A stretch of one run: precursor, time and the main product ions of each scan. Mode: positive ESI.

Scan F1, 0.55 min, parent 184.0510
mass  rel. int.
93.071  56
97.970  159
113.960  144
120.044  43
126.033  43
127.971  44
129.902  31
131.975  87
138.055  92
141.944  46
141.961  141
148.037  449
149.041  38
155.011  38
156.963  28
159.967  254
165.051  57
166.049  999
167.052  47
170.024  41
171.824  39
177.980  72
179.025  65

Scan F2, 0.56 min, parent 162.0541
mass  rel. int.
97.064  81
98.956  106
114.966  91
119.045  94
127.035  119
132.019  78
144.054  204
162.057  999

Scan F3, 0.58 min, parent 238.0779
mass  rel. int.
89.058  522
113.058  613
128.989  477
129.054  477
136.040  567
148.042  477
150.053  613
161.080  795
164.033  999
165.042  863
165.900  817
167.021  772
168.066  477
175.051  659
192.075  795
193.052  613
203.051  432
206.039  567
210.036  795
214.953  386
218.951  500
220.069  363
231.920  363
232.932  522

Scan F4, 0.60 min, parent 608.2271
mass  rel. int.
96.040  65
138.055  759
139.058  230
168.067  811
170.079  163
182.047  155
186.078  83
200.050  98
204.042  90
204.080  121
206.070  62
214.068  75
270.103  75
279.093  62
287.125  398
385.088  77
385.123  372
403.134  999
404.138  452
409.177  137
438.837  75
454.039  72
475.215  65
496.909  77
507.459  70
537.110  67
590.213  132
608.229  465

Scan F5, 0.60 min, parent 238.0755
mass  rel. int.
99.044  545
110.032  522
117.073  567
133.088  771
137.044  817
147.072  658
148.075  522
149.068  885
151.086  500
158.107  409
164.076  500
165.984  590
168.065  953
175.089  363
177.084  658
183.100  704
186.935  749
189.049  658
192.013  409
196.056  500
205.202  522
213.916  545
213.950  545
220.075  999
221.078  590
221.099  522
221.155  431
232.933  454

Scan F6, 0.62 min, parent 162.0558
mass  rel. int.
84.962  88
116.051  94
116.068  51
125.962  48
133.964  105
134.061  68
156.995  68
162.055  999

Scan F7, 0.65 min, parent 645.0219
mass  rel. int.
115.041  548
125.031  564
170.072  483
179.992  532
181.031  387
309.040  370
368.819  322
401.425  645
403.967  419
460.398  290
461.447  354
498.933  370
506.936  370
521.580  532
537.072  467
542.881  387
561.048  403
561.140  290
565.043  354
581.437  338
586.026  338
588.060  338
592.525  483
622.050  387
623.025  306
645.017  999

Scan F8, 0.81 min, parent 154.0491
mass  rel. int.
106.990  42
113.965  77
130.987  94
154.049  999

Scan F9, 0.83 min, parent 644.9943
mass  rel. int.
264.030  824
332.909  475
380.343  700
382.847  450
423.031  500
440.349  624
509.887  574
525.347  999
543.014  475
558.491  849
562.785  524
565.838  450
609.031  450

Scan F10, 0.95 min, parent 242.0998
mass  rel. int.
85.099  68
105.032  91
111.080  82
112.034  165
135.909  59
145.096  76
152.070  82
178.079  62
196.104  71
202.874  47
206.027  76
206.980  73
215.938  68
242.101  999

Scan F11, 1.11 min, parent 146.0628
mass  rel. int.
117.043  65
118.060  50
118.097  100
119.067  65
122.016  133
127.983  78
128.053  58
128.102  78
128.952  53
129.055  105
146.060  999

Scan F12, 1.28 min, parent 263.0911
mass  rel. int.
130.987  120
131.100  63
132.066  74
140.043  57
149.082  77
191.046  67
195.971  53
200.070  77
201.107  80
202.934  77
210.953  80
222.056  130
232.076  137
236.909  77
240.876  124
245.005  53
247.923  70
261.137  63
263.094  999

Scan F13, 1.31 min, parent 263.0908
mass  rel. int.
82.074  64
145.123  76
147.086  55
149.082  94
172.087  76
189.113  85
198.943  155
199.097  88
232.080  173
234.096  55
257.028  55
261.137  85
263.094  999

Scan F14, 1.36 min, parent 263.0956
mass  rel. int.
113.964  53
131.030  86
147.080  83
149.994  58
151.980  61
165.023  58
173.082  50
190.067  92
191.051  117
200.105  55
216.031  72
222.073  55
222.895  69
231.961  61
232.074  86
233.086  114
249.898  78
261.125  61
263.094  999

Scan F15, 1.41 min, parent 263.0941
mass  rel. int.
149.082  93
187.094  66
188.946  85
190.044  91
199.096  74
205.050  44
215.046  63
216.122  66
222.066  85
230.111  85
232.013  80
232.079  156
233.081  93
238.944  74
240.104  63
242.948  63
244.938  74
252.927  55
263.093  999

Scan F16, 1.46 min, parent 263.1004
mass  rel. int.
147.082  583
198.080  472
199.097  749
201.110  999
219.059  805
221.040  832
234.957  500
238.913  555
259.017  916

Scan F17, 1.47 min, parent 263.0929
mass  rel. int.
111.114  54
166.042  61
167.021  61
186.944  51
191.050  100
198.091  44
199.100  173
212.102  56
221.052  46
222.069  59
230.932  66
232.080  68
235.063  51
245.873  54
261.121  100
263.096  999

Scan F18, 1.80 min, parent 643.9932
mass  rel. int.
237.878  999
319.964  900
333.992  475
368.969  475
379.045  450
383.134  774
401.047  824
432.876  824
467.096  675
481.850  450
503.995  824
516.155  400
549.154  600
559.721  525
563.484  924
570.301  774
576.925  525
587.805  450
601.982  400
622.046  750
637.972  500
641.003  450

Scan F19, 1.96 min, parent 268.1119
mass  rel. int.
77.059  36
87.044  78
89.060  22
103.038  999
103.074  148
104.043  39
119.071  109
120.076  44
121.046  66
138.999  21
147.064  255
148.066  23
162.969  22
163.093  90
183.053  20
191.092  160
198.980  22
203.100  24
210.109  23
221.101  504
222.108  77
223.158  27
239.107  24
253.121  73
266.063  27

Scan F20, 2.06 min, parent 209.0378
mass  rel. int.
79.924  292
96.043  221
111.082  141
132.925  265
149.060  159
149.100  239
150.062  221
157.974  230
162.017  318
163.942  159
165.049  999
174.982  177
186.928  159
203.029  195
205.002  221
209.041  327

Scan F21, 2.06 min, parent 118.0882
mass  rel. int.
117.910  49
118.086  999
118.128  44
118.266  101

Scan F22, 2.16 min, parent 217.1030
mass  rel. int.
104.071  61
118.921  75
144.081  363
145.886  52
151.938  67
157.027  67
157.091  46
166.918  55
169.952  58
173.109  90
182.972  52
184.936  70
195.958  78
217.103  999

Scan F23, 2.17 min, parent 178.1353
mass  rel. int.
91.058  999
119.049  852
142.934  252
155.969  326
166.064  400

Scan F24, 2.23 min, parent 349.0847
mass  rel. int.
149.021  20
159.032  67
161.011  23
177.045  145
189.039  19
195.050  42
196.031  18
203.060  32
207.047  29
217.037  18
221.070  167
223.077  18
225.062  27
233.068  30
239.079  43
244.173  25
247.087  53
251.077  37
262.011  22
265.055  30
267.160  17
291.073  101
305.085  18
309.091  18
326.889  18
333.072  20
334.082  18
349.082  999

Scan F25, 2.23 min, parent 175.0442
mass  rel. int.
81.999  16
99.858  6
103.996  16
104.033  13
107.018  21
115.007  8
122.040  9
124.027  13
126.043  108
132.976  8
133.034  111
133.147  9
142.038  68
145.044  12
146.041  167
151.027  16
152.010  7
155.047  252
156.047  10
156.102  10
157.187  6
159.031  9
161.045  15
170.056  13
175.044  999

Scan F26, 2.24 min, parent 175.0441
mass  rel. int.
91.025  8
98.009  6
100.028  13
110.031  7
113.037  13
113.962  8
117.038  15
126.043  46
127.042  14
129.030  12
133.016  21
133.033  40
133.078  8
135.031  7
135.049  15
136.025  7
137.014  15
137.036  6
141.049  8
142.039  25
146.043  124
147.042  8
150.988  8
155.046  259
164.032  7
169.008  8
173.191  9
175.044  999

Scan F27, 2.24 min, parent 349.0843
mass  rel. int.
100.991  26
115.003  21
133.013  36
145.017  34
160.038  21
163.027  23
177.043  38
181.036  14
195.048  48
201.036  17
203.061  40
205.040  26
207.067  22
219.053  23
221.069  201
233.067  22
239.081  38
247.086  19
251.027  13
251.093  15
265.097  28
291.073  87
292.078  12
305.077  19
308.039  14
327.088  14
347.162  25
349.084  999

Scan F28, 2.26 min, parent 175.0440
mass  rel. int.
75.010  9
82.018  7
107.020  8
108.034  6
113.032  14
115.000  6
117.039  8
120.028  21
124.030  10
125.002  6
126.045  27
127.016  14
132.977  7
133.033  52
135.049  25
137.009  6
137.038  8
142.039  54
146.040  167
147.011  6
149.030  7
150.992  9
151.027  12
155.046  250
157.040  6
159.033  6
161.046  9
175.043  999

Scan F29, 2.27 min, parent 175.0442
mass  rel. int.
98.012  15
117.002  5
117.038  12
120.025  19
122.040  11
126.044  51
133.032  54
135.047  14
146.041  138
146.172  12
151.027  11
155.046  203
156.050  5
169.004  5
175.044  999

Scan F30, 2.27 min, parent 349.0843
mass  rel. int.
105.069  19
115.007  32
119.000  23
133.017  31
150.167  21
160.048  19
160.855  25
177.042  69
195.049  32
196.060  21
205.041  39
219.051  60
221.067  129
225.061  20
233.023  24
237.063  19
240.053  22
245.023  20
247.054  19
247.088  28
251.079  37
256.020  19
256.099  23
265.094  53
270.931  19
291.073  96
305.088  21
349.084  999

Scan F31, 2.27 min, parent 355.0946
mass  rel. int.
103.037  48
130.053  58
163.058  51
176.910  58
193.045  72
203.123  62
207.042  48
226.174  83
227.061  42
228.123  53
257.104  74
265.125  58
293.175  55
294.161  62
297.058  90
297.090  431
298.098  42
311.097  55
319.221  48
335.163  51
337.138  42
337.190  48
338.064  42
341.160  42
353.016  48
353.056  48
353.192  113
355.096  999

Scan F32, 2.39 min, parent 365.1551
mass  rel. int.
113.044  27
154.940  17
156.075  18
163.108  26
172.094  41
172.137  24
182.078  73
183.080  23
187.111  20
188.069  19
207.057  18
226.142  20
231.083  19
239.109  21
240.132  19
241.019  22
245.102  23
305.156  64
318.152  18
330.148  21
338.199  18
345.112  23
349.158  21
359.762  19
363.073  19
363.130  175
363.164  781
365.158  999

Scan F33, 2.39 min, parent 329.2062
mass  rel. int.
87.044  37
89.059  795
90.062  121
103.037  34
107.071  75
133.085  969
134.088  91
135.096  30
151.098  24
177.112  402
178.113  66
189.174  23
195.121  29
221.139  145
239.147  71
240.154  27
265.164  31
283.175  79
311.136  21
327.201  999
329.202  42

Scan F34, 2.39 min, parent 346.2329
mass  rel. int.
89.059  416
90.062  35
133.086  430
134.091  52
177.112  213
221.135  51
239.149  36
283.178  41
327.201  999
328.206  335
329.205  22
344.230  52

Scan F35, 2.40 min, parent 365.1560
mass  rel. int.
305.159  63
306.162  24
363.162  999
365.157  418

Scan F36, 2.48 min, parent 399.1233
mass  rel. int.
83.051  98
115.959  52
133.065  57
159.072  71
167.088  89
204.128  64
227.255  66
235.075  54
249.791  54
252.093  69
257.067  57
259.004  93
273.135  59
281.053  57
297.061  69
297.111  57
310.151  66
317.113  64
327.038  57
340.103  81
341.123  354
343.126  62
353.188  54
375.019  57
375.969  96
381.018  93
397.216  59
399.124  999

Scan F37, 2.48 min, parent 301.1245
mass  rel. int.
133.099  91
141.091  64
207.036  67
216.101  64
239.027  56
254.136  75
279.125  88
283.172  117
292.112  69
299.235  61
301.128  999

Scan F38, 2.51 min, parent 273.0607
mass  rel. int.
124.077  54
126.090  51
132.082  54
132.100  58
149.057  58
156.009  44
175.047  54
184.052  51
184.071  140
185.023  44
202.061  154
213.115  54
220.069  51
223.102  51
228.041  107
229.941  58
231.062  63
232.069  42
237.114  70
245.097  61
246.052  65
249.029  44
250.132  70
252.039  68
255.084  56
273.063  999

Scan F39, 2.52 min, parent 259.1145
mass  rel. int.
85.030  33
89.022  49
110.972  74
127.053  26
153.078  53
176.995  35
190.950  41
201.004  27
207.100  33
223.176  36
231.034  46
231.084  88
236.999  94
237.997  47
244.128  47
247.032  36
257.085  32
259.117  999

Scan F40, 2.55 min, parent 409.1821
mass  rel. int.
349.183  86
350.188  25
407.188  999
409.183  246

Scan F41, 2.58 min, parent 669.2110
mass  rel. int.
103.038  151
133.086  21
147.064  46
156.012  471
157.012  37
158.007  23
191.093  38
235.118  66
271.031  999
272.035  94
273.028  73
353.180  144
354.179  39
399.186  661
400.189  106

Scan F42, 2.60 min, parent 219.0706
mass  rel. int.
107.021  8
117.041  14
120.024  8
126.044  25
133.019  15
135.048  9
139.052  70
145.018  9
146.042  70
148.057  22
152.063  9
155.047  72
158.997  11
159.051  40
161.065  130
163.026  13
164.931  7
168.055  194
177.040  16
177.059  15
181.034  13
181.063  64
190.068  286
195.057  19
196.071  14
205.037  9
207.054  30
219.070  999

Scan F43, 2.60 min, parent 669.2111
mass  rel. int.
103.039  156
131.069  23
133.085  22
147.067  40
156.010  407
157.015  67
158.004  39
177.113  42
191.093  65
209.106  30
235.117  47
259.747  22
271.031  999
272.035  67
273.024  91
353.182  147
354.177  23
399.184  559
400.185  59
437.129  24

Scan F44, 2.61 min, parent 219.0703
mass  rel. int.
109.103  8
117.038  7
126.046  18
130.047  9
133.031  14
139.053  34
140.053  13
141.093  7
146.040  73
152.062  7
155.047  55
159.052  12
161.064  72
163.025  12
164.052  7
168.055  125
169.056  16
177.014  8
177.062  23
181.063  61
184.039  13
189.029  9
190.067  213
191.071  18
196.067  16
197.078  10
212.988  7
219.070  999

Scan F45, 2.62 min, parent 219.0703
mass  rel. int.
90.063  7
113.036  7
126.045  8
133.016  8
139.052  25
146.040  7
147.048  7
148.052  6
151.023  9
155.046  51
156.046  9
159.048  13
161.064  52
162.063  7
168.054  88
175.054  9
177.041  12
177.060  7
181.059  12
189.221  7
190.067  212
191.949  6
203.067  6
205.045  7
207.054  18
212.963  7
214.934  10
219.071  999

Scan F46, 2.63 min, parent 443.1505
mass  rel. int.
95.048  33
103.075  27
149.020  30
165.015  29
211.051  32
239.092  42
258.066  41
266.940  25
279.144  42
318.084  31
323.157  37
337.146  26
341.183  28
344.142  26
345.151  28
353.180  48
353.680  34
385.144  347
385.991  25
386.141  100
386.903  36
399.149  25
419.305  34
423.134  33
440.852  30
441.116  49
441.277  26
443.151  999

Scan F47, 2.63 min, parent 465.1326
mass  rel. int.
143.089  60
160.978  51
162.998  49
183.114  51
185.065  79
205.011  49
212.062  55
221.115  51
229.999  64
253.093  71
256.236  55
276.055  60
279.077  51
294.018  88
322.661  73
323.095  51
327.080  79
330.103  51
347.152  88
364.171  71
387.711  79
404.196  51
407.008  55
416.932  55
449.202  86
459.113  88
463.204  66
465.134  999

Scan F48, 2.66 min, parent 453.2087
mass  rel. int.
159.119  20
205.028  23
242.116  20
262.167  18
272.102  22
319.134  34
337.210  24
356.007  24
363.164  84
364.160  34
415.168  25
449.788  20
451.133  21
451.215  904
453.211  999

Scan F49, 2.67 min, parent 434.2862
mass  rel. int.
89.059  366
90.064  25
133.086  425
134.088  30
177.111  219
221.137  54
265.163  25
283.177  25
327.200  30
371.227  37
415.254  999
416.257  250
417.259  67
432.280  333

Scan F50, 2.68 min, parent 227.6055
mass  rel. int.
89.060  130
119.949  109
145.019  421
149.039  167
152.061  265
161.065  234
163.029  177
166.054  130
166.963  120
167.052  140
175.065  109
181.039  146
181.949  219
183.076  541
185.030  99
188.002  140
189.039  120
191.035  120
195.062  224
199.050  130
205.091  999
205.819  114
207.053  958
209.060  99
225.069  140

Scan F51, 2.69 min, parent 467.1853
mass  rel. int.
349.183  54
407.188  200
408.192  33
465.194  999

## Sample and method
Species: Homo sapiens
Mass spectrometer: maXis
Study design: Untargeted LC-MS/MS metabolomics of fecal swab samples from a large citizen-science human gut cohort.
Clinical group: unhealthy (not otherwise specified)
Extract: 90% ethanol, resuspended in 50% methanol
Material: feces
Project: AmericanGut3K dataset
Accession: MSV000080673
